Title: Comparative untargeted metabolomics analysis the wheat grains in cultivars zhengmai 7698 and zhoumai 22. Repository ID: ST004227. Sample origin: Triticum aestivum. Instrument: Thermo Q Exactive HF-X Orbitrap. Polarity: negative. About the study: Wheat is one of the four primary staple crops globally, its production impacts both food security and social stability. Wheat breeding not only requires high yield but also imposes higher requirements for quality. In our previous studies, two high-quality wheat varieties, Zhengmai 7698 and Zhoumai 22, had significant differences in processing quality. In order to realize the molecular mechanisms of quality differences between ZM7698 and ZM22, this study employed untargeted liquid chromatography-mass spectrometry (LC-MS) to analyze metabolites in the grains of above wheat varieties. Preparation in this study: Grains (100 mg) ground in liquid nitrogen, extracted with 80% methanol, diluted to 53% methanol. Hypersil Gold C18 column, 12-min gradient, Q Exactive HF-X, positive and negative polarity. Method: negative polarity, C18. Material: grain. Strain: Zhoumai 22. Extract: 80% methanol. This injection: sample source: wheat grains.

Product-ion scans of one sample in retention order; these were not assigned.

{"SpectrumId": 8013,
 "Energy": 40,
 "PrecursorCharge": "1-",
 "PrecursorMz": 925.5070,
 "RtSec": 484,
 "productMz": [300.997,221.750,709.947,300.935,215.905,66.096,540.336,226.938],
 "intensity": [999,342,322,264,262,230,229,218]}

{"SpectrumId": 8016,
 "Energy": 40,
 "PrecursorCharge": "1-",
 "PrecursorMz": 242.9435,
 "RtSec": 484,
 "productMz": [174.955,146.960,118.965,160.976],
 "intensity": [999,711,136,35]}

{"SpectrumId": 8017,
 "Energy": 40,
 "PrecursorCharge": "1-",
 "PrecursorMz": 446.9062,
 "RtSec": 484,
 "productMz": [174.955,242.944,146.960,310.931,174.930,118.966,300.977],
 "intensity": [999,484,469,78,31,31,22]}

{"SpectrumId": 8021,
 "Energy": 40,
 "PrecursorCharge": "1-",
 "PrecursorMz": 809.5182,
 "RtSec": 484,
 "productMz": [301.006,710.693,300.963,299.732,350.153,114.076,101.032],
 "intensity": [999,490,340,164,145,143,129]}

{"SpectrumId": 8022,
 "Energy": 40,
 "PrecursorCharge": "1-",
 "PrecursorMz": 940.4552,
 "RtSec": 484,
 "productMz": [216.830,216.856,300.970,301.003,272.894,692.441,522.271,132.902,364.970],
 "intensity": [999,493,391,269,204,192,182,165,164]}

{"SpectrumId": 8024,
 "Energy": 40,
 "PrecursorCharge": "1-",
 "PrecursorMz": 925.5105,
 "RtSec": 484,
 "productMz": [300.997,300.936,311.804,127.013,121.878],
 "intensity": [999,337,235,231,229]}

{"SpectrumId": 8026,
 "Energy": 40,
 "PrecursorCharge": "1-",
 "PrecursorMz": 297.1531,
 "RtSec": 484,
 "productMz": [297.153,183.012,184.019,279.233,183.138,216.009,216.790,160.975,256.988,197.156,276.993,92.928,132.981,228.991,229.183,169.125,185.119,295.231,79.957,190.994],
 "intensity": [999,235,106,68,59,33,32,18,14,11,10,10,10,10,10,9,9,8,6,5]}

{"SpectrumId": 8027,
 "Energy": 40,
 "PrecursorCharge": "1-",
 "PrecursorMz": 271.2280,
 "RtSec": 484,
 "productMz": [271.228,214.783,225.225,204.991,250.997,230.989,99.081,223.001,141.129,202.994,116.996,269.214,50.945],
 "intensity": [999,125,43,41,31,20,16,14,13,12,11,11,8]}

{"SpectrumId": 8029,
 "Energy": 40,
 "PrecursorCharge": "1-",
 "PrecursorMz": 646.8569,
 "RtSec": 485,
 "productMz": [215.152,300.984,235.193,286.219,349.683,255.973,305.136,609.750],
 "intensity": [999,227,89,86,85,80,76,74]}

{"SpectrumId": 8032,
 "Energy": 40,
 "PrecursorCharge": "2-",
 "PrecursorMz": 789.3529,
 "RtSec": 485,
 "productMz": [213.876,213.902,300.974,915.845,234.392,219.732,213.514],
 "intensity": [999,979,402,170,131,127,124]}

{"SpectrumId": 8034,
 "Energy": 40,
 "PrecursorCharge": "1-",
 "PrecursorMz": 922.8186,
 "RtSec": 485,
 "productMz": [300.974,301.016,756.472,177.200,910.670,259.900,498.597,234.197,159.111,88.055],
 "intensity": [999,834,533,458,457,453,432,417,402,374]}

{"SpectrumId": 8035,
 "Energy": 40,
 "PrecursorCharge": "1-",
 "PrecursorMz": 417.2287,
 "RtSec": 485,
 "productMz": [417.227,98.000,399.225,221.742,373.244,397.002,301.010,300.977,355.234,356.989,376.995,235.749,112.986,98.969,152.995],
 "intensity": [999,350,273,135,126,100,93,92,88,86,80,70,69,68,67]}

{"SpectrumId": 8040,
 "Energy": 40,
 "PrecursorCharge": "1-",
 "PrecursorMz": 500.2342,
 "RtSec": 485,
 "productMz": [500.234,472.226,312.112,216.077,133.040,309.130,300.974,252.067,280.123,122.024,120.032,223.052,205.098,148.027,283.106,161.023,224.059,231.090,191.083,279.086,484.202,133.029],
 "intensity": [999,54,36,27,26,22,17,16,13,13,12,10,10,10,9,9,8,8,8,8,7,7]}

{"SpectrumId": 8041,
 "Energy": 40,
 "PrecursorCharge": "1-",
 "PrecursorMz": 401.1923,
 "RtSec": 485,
 "productMz": [333.205,265.148,214.108,96.959,112.986,333.141,214.082,265.217,285.190,355.185,301.008,340.988,319.193,194.084],
 "intensity": [999,341,139,127,87,87,77,64,48,32,24,23,22,22]}

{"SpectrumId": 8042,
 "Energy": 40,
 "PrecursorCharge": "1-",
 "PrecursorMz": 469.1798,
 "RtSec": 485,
 "productMz": [333.205,265.148,112.985,96.959,333.139,300.978,401.197,265.220,248.962,285.186,206.059,115.883,214.848],
 "intensity": [999,578,261,209,143,90,81,42,42,40,39,25,24]}

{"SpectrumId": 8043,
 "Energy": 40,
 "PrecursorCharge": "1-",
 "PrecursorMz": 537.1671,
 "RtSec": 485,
 "productMz": [333.205,214.160,265.148,112.984,333.136,96.959,401.199,300.989,248.963,180.974,113.006,233.005,156.041],
 "intensity": [999,874,805,432,423,270,226,224,140,63,54,51,50]}

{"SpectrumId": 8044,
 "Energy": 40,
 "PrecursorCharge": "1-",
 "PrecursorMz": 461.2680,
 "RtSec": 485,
 "productMz": [461.267,300.977,152.997,122.037,301.018,417.284,71.920,59.027,123.046,60.974],
 "intensity": [999,127,47,43,29,26,20,19,18,18]}

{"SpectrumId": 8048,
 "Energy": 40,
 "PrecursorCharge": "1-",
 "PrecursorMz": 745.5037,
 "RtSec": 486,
 "productMz": [279.233,255.233,213.800,745.506,78.958,152.995,300.991,213.774,279.201,171.008,391.232,483.280,96.979],
 "intensity": [999,432,272,188,170,168,97,58,40,31,30,22,21]}

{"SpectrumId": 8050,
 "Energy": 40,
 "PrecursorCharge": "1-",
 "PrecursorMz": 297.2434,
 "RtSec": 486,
 "productMz": [297.243,183.012,279.233,183.138,184.019,169.123,160.978,216.013,295.233,229.184,197.156,256.986,132.982,183.178,185.119,276.993],
 "intensity": [999,98,97,81,43,30,11,10,9,8,7,7,7,7,5,5]}

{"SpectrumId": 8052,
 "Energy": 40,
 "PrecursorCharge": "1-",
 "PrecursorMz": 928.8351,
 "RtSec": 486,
 "productMz": [214.404,214.430,300.976,301.017,85.314,102.055,92.419,97.436],
 "intensity": [999,775,358,202,140,117,116,113]}

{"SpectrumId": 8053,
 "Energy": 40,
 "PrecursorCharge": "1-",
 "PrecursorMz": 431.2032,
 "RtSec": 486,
 "productMz": [158.978,300.982,399.218,226.965,130.984,112.985,295.233,363.217,114.988,299.208,99.008,411.002,98.000,277.225,188.028,174.958,199.096,419.829,169.832],
 "intensity": [999,736,556,500,392,352,298,219,191,125,116,116,112,107,106,97,95,94,88]}

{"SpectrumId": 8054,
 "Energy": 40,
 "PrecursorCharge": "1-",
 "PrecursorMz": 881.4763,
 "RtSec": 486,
 "productMz": [215.096,300.983,215.121,215.838,443.713,223.761,82.933],
 "intensity": [999,394,320,122,120,112,110]}

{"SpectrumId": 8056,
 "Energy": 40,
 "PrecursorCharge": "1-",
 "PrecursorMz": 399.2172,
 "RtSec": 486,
 "productMz": [214.910,301.218,98.001,214.884,330.988,301.005,299.205,99.008,353.186,194.925,262.996,92.929,102.956,378.992,318.984,244.986,265.151,358.999,78.959,372.433,183.176,355.232],
 "intensity": [999,583,360,341,303,238,197,193,187,177,163,161,158,156,150,132,127,122,119,116,110,106]}

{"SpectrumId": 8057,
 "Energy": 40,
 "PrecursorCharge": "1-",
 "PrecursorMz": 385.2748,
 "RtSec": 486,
 "productMz": [112.984,180.972,248.960],
 "intensity": [999,152,136]}

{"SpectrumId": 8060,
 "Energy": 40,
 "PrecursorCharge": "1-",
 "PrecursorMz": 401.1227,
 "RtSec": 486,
 "productMz": [333.205,265.148,96.959,112.985,301.005,333.141,355.186,285.188,265.222,194.083,340.990],
 "intensity": [999,267,83,73,72,69,59,57,54,28,21]}

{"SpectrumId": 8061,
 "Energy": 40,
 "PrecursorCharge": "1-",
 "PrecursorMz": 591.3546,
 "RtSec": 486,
 "productMz": [214.099,112.985,248.963,300.973,301.013,114.989,250.968,180.974,233.112,465.753,384.072,78.084,277.311,155.151,290.993,52.056],
 "intensity": [999,415,184,150,130,120,99,64,60,59,58,58,55,53,49,47]}

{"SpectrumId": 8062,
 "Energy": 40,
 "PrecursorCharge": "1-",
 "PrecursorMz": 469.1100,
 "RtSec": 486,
 "productMz": [333.205,265.148,213.866,112.985,213.892,300.994,333.139,96.960,248.964,401.195,355.184,228.991,140.074],
 "intensity": [999,443,331,264,236,165,128,112,77,74,74,33,30]}

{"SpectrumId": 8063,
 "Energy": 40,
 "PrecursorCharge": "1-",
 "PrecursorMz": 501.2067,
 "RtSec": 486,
 "productMz": [112.985,300.990,297.243,365.229,160.977,297.157,473.231,166.871],
 "intensity": [999,670,610,588,151,133,129,97]}

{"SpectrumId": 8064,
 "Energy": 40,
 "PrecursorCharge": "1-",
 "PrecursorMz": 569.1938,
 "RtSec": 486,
 "productMz": [300.995,112.984,297.245,365.234,98.944,268.311,52.082],
 "intensity": [999,957,281,237,119,111,110]}

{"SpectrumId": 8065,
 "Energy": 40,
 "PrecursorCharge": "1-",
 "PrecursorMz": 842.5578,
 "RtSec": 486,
 "productMz": [301.006,262.219,418.463,507.017,506.904,320.341,92.971],
 "intensity": [999,302,290,286,265,256,241]}

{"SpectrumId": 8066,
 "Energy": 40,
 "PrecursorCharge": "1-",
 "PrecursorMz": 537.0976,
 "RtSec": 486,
 "productMz": [333.205,265.148,112.984,301.003,333.139,96.960,248.965,401.199,316.950,159.142,125.098,477.002,285.187,180.976,174.958,320.350,119.064],
 "intensity": [999,774,503,463,357,242,178,175,97,83,77,75,75,74,73,72,60]}

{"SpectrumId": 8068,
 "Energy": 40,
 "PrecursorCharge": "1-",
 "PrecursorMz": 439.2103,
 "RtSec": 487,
 "productMz": [395.295,369.285,421.206,300.991,397.278,379.269,122.037,98.001,135.045,377.216,378.993,247.211,353.293,353.418,105.974,214.256],
 "intensity": [999,566,449,449,383,308,293,287,268,216,213,188,165,162,157,138]}

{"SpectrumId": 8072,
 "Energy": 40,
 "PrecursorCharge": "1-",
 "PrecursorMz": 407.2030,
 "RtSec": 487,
 "productMz": [214.050,339.216,271.229,112.984,300.997,386.995,346.996,326.994,300.960,196.183,103.030],
 "intensity": [999,778,718,400,268,89,84,68,67,61,58]}

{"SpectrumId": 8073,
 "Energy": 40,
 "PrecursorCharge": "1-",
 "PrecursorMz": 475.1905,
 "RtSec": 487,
 "productMz": [216.273,112.985,339.214,271.228,300.970,255.030,54.996,223.114],
 "intensity": [999,941,895,725,235,135,124,123]}

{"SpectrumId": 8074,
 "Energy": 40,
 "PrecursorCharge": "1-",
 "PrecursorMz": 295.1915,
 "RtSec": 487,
 "productMz": [158.978,295.194,130.982,277.221,171.102,251.204,226.968,114.988,277.184,141.129,251.241,195.140,151.112,125.097,129.056,274.996,164.928,226.992,266.990],
 "intensity": [999,963,540,499,278,255,177,139,121,104,97,78,53,52,50,50,50,50,47]}

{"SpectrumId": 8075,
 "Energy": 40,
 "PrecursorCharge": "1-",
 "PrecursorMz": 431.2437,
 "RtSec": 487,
 "productMz": [213.907,158.978,399.217,226.965,213.934,99.009,363.220,301.002,295.233,98.001,130.984,112.986,114.988,299.204,110.975,411.001,355.232,135.846,142.992],
 "intensity": [999,856,845,562,413,357,346,339,316,299,298,291,187,146,141,117,111,78,70]}

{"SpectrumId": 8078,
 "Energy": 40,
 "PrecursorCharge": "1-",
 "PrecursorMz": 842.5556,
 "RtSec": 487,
 "productMz": [300.970,301.014,710.602,113.040,410.283,146.903,79.913],
 "intensity": [999,900,330,236,227,187,171]}

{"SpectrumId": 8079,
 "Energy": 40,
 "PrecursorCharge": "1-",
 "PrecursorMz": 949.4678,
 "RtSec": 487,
 "productMz": [300.994,221.743,300.938,489.180,693.079,510.118,102.047,83.915,71.999],
 "intensity": [999,334,280,228,223,214,209,201,186]}

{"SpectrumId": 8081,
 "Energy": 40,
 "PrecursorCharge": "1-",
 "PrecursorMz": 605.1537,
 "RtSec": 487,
 "productMz": [213.898,213.872,300.984,222.251,116.077,185.109],
 "intensity": [999,520,419,95,91,86]}

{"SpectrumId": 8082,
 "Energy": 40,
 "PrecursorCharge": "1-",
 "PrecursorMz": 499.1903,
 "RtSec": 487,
 "productMz": [215.153,158.978,226.969,130.984,300.996,112.986,363.219,295.230,98.000,178.868,114.988,467.209,109.872,294.952,72.883],
 "intensity": [999,534,342,269,268,234,167,127,118,105,94,89,82,80,70]}

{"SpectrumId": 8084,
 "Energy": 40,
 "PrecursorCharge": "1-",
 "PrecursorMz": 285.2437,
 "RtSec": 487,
 "productMz": [285.244,148.957,267.232,239.238,120.961,264.993,216.992,244.987,216.945,178.994,283.233],
 "intensity": [999,48,21,21,18,16,15,12,8,7,7]}

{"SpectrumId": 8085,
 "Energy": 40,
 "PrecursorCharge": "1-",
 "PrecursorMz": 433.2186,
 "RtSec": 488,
 "productMz": [365.230,112.984,297.243,152.997,279.236,300.983,160.976,352.990,301.017,307.745,78.959,97.029,248.047,61.997],
 "intensity": [999,977,974,207,174,171,146,120,109,100,94,87,83,74]}

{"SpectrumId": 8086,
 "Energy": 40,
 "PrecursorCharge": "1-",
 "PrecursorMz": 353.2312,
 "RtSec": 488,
 "productMz": [285.244,353.236,148.957,216.944,300.976,96.959,285.210,120.962,307.227,312.995,266.989,284.934,264.992,270.245,349.177,116.884],
 "intensity": [999,413,222,107,92,90,77,73,33,32,29,29,26,23,21,20]}

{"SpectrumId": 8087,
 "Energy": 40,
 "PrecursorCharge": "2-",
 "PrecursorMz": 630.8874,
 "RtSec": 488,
 "productMz": [215.195,215.222,301.007,197.879,424.761,982.317,133.122,115.503,108.061,160.847,90.840],
 "intensity": [999,922,274,183,167,155,152,145,141,138,131]}

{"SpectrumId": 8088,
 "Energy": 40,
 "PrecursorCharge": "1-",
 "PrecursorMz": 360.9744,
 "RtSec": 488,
 "productMz": [215.066,89.023,157.011,300.989,293.217,293.182,343.267,112.985,340.989,221.156,225.000,96.960,291.198,92.996,111.098,310.967],
 "intensity": [999,882,860,379,279,223,148,141,139,107,102,89,86,80,78,75]}

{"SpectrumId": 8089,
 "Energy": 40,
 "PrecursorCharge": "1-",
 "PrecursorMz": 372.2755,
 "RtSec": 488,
 "productMz": [372.275,301.002,174.958,99.926,304.918,146.962,74.024],
 "intensity": [999,504,247,209,148,139,122]}

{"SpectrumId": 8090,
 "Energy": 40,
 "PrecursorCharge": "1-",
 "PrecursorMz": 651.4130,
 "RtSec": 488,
 "productMz": [174.956,300.971,420.085,388.714,279.311,521.873,301.018,333.831],
 "intensity": [999,875,684,621,522,519,518,476]}

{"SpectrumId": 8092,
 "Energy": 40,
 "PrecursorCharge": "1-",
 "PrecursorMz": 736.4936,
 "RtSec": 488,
 "productMz": [279.233,152.995,78.958,277.217,736.494,300.983,710.265,96.969,279.201,299.265,482.229,458.283,63.075,71.898],
 "intensity": [999,594,585,583,564,216,56,43,41,32,31,29,26,24]}

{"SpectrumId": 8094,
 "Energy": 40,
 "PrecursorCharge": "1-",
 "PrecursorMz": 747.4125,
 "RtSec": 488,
 "productMz": [301.010,281.247,221.121,300.967,255.237,280.240,710.925,279.235,78.958,256.240,149.098,653.122,305.991,605.729,257.240,59.013,270.023],
 "intensity": [999,824,772,701,677,495,495,397,261,208,201,197,188,187,173,166,157]}

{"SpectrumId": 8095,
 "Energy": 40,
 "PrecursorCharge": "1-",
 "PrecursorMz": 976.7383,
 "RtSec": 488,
 "productMz": [215.180,279.233,976.741,255.233,300.995,933.815,78.959,192.023,447.868,565.662,894.342,347.190,84.893],
 "intensity": [999,619,503,354,292,97,92,83,80,80,79,75,74]}

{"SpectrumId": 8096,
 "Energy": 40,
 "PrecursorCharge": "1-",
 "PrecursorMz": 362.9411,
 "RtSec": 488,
 "productMz": [295.228,158.978,317.210,226.966,130.983,300.991,114.988,277.222,171.103,302.989,102.989,345.251,86.993,322.992,250.797,311.786,160.911],
 "intensity": [999,817,394,386,352,151,145,95,52,51,37,35,35,30,26,24,24]}

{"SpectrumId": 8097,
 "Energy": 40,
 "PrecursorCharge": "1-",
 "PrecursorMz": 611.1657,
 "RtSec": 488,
 "productMz": [301.006,300.964,351.154,513.899],
 "intensity": [999,310,205,192]}

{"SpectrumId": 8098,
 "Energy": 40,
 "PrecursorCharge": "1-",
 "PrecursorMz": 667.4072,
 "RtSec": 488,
 "productMz": [214.749,300.986,93.048,217.255],
 "intensity": [999,383,125,121]}

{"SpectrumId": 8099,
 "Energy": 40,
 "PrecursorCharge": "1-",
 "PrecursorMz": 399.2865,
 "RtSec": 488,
 "productMz": [301.217,399.291,214.089,98.000,99.007,299.202,300.976,355.234,183.177,244.985,330.986,214.115,102.956,92.928,131.083,165.056,301.017,354.274,262.996,301.182,379.001,148.919],
 "intensity": [999,697,610,490,372,202,171,145,122,97,97,86,81,80,78,76,76,73,73,71,61,57]}

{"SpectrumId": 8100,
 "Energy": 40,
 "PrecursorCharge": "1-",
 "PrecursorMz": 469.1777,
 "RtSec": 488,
 "productMz": [333.205,355.181,265.148,112.985,401.194,174.957,96.960,146.962,301.003,248.962,325.176,333.140,323.162,125.885,96.953],
 "intensity": [999,865,739,684,291,257,231,220,150,148,140,130,90,80,72]}

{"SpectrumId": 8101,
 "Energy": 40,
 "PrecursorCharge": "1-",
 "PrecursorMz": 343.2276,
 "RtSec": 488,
 "productMz": [322.997,206.899,302.990,343.229,301.007,324.100,59.013,221.755,314.992,297.113],
 "intensity": [999,824,642,632,455,359,325,305,304,287]}

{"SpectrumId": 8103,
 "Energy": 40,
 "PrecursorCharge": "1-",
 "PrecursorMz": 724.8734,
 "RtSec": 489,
 "productMz": [301.003,710.255,504.382,213.096,652.958],
 "intensity": [999,436,178,161,154]}

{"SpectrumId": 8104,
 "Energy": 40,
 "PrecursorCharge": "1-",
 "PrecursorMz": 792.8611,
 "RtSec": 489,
 "productMz": [216.846,216.820,301.001,65.008],
 "intensity": [999,489,395,159]}

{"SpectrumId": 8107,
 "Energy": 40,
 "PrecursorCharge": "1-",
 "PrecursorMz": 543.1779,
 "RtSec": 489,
 "productMz": [112.985,271.227,339.215,218.052,175.041,180.974,407.208,193.052,300.985,160.017,248.963,469.265,134.038,135.046,232.828,133.030,109.970,354.789,286.177,56.971],
 "intensity": [999,576,556,245,127,121,106,100,87,77,68,64,63,56,51,50,50,49,44,42]}

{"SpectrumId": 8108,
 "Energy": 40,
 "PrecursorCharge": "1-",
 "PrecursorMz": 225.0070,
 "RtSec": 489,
 "productMz": [225.007,208.976,89.023,204.990,157.013,74.990,59.013,176.998,179.057,150.989,185.005,208.955,156.990,71.013,89.908,164.999,129.865,208.906,101.024,198.051,59.891],
 "intensity": [999,711,245,193,91,56,41,38,36,33,29,29,28,24,22,21,21,21,20,20,19]}

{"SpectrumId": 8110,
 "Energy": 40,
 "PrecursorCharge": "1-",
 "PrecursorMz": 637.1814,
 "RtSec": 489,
 "productMz": [216.609,300.975,62.386,103.371,232.750,89.166,194.624,132.859,92.266,164.351,150.291],
 "intensity": [999,228,184,116,108,106,102,100,100,100,93]}

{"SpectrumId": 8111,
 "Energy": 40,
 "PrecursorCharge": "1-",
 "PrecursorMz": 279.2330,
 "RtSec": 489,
 "productMz": [279.233,215.882,215.856,259.003,238.997,218.989,96.959,190.994,148.957,78.958,120.962],
 "intensity": [999,227,145,118,106,89,77,65,63,39,33]}

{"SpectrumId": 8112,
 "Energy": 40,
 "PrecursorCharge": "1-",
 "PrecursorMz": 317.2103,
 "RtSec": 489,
 "productMz": [112.985,180.973,317.210,248.961],
 "intensity": [999,118,33,32]}
